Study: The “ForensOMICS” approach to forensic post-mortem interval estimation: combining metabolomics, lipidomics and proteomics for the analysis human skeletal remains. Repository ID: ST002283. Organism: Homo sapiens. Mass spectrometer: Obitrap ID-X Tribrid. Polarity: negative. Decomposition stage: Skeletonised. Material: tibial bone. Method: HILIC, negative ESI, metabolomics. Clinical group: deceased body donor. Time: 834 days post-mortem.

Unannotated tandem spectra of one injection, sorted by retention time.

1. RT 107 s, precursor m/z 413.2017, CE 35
[112.985,10]
[118.992,12]
[121.855,7]
[122.943,5]
[141.103,8]
[168.988,100]
[218.985,26]
[241.267,6]
[277.183,18]
[339.240,9]
[367.197,18]
[367.233,52]
[368.975,95]

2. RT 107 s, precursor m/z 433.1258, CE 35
[140.055,4]
[227.046,11]
[247.114,4]
[297.151,100]
[311.168,5]
[325.187,4]
[327.166,8]
[346.046,7]
[361.069,5]
[365.139,10]
[387.203,15]
[389.065,8]
[433.127,21]

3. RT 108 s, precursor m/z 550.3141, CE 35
[93.926,9]
[96.960,13]
[112.985,13]
[199.169,15]
[221.154,11]
[233.935,10]
[241.954,11]
[265.147,100]
[277.183,30]
[279.162,43]
[293.176,10]
[297.151,17]
[307.157,11]
[309.172,36]
[311.168,28]
[368.358,9]
[516.221,10]

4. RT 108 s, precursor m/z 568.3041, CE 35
[109.061,3]
[112.985,3]
[265.147,10]
[277.183,4]
[297.151,54]
[311.167,100]
[324.970,4]
[325.182,20]
[423.253,4]
[522.266,5]
[522.304,4]

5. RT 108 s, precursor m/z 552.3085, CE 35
[112.985,9]
[172.108,4]
[173.217,3]
[248.958,4]
[262.154,5]
[265.147,9]
[277.183,4]
[296.733,3]
[297.151,12]
[308.955,4]
[311.167,28]
[312.170,24]
[325.182,7]
[401.217,26]
[485.276,4]
[507.217,5]
[507.258,100]
[507.293,8]

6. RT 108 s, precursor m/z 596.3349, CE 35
[112.985,5]
[183.011,3]
[265.146,7]
[277.182,4]
[278.228,3]
[279.161,3]
[297.151,58]
[309.172,4]
[311.167,100]
[311.188,5]
[312.170,5]
[325.183,39]
[353.200,3]
[542.867,3]
[550.300,8]

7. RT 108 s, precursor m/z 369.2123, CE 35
[103.947,31]
[112.985,38]
[116.960,28]
[123.959,27]
[124.038,26]
[157.097,35]
[168.988,44]
[252.972,29]
[311.167,100]
[323.171,94]
[323.207,73]
[325.072,35]
[325.188,34]
[360.418,29]
[369.213,43]

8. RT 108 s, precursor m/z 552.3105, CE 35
[265.146,13]
[277.182,3]
[297.151,12]
[309.172,9]
[311.167,100]
[325.182,7]

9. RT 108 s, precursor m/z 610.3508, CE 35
[158.975,3]
[183.011,5]
[265.146,7]
[277.182,6]
[278.186,3]
[297.152,15]
[311.167,100]
[311.188,5]
[312.170,6]
[325.183,33]
[353.198,3]
[564.271,4]
[564.314,6]

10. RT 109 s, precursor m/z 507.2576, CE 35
[79.883,10]
[96.960,9]
[102.936,10]
[103.059,9]
[117.961,10]
[243.023,9]
[265.146,21]
[266.150,13]
[277.183,13]
[282.982,10]
[311.167,35]
[401.217,25]
[471.118,16]
[507.258,100]

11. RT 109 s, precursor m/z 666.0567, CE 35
[184.039,2]
[221.059,1]
[249.054,1]
[277.182,1]
[297.151,1]
[311.167,3]
[312.169,1]
[325.182,2]
[358.998,2]
[486.027,1]
[515.044,1]
[543.036,1]
[620.064,4]
[636.060,2]
[652.053,1]
[666.057,100]

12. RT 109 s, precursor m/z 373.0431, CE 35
[73.880,8]
[151.087,11]
[197.091,10]
[200.139,12]
[214.155,10]
[215.126,9]
[225.006,14]
[285.191,13]
[297.155,34]
[297.192,10]
[299.207,12]
[309.191,11]
[327.166,44]
[327.202,100]
[327.239,37]
[357.012,21]
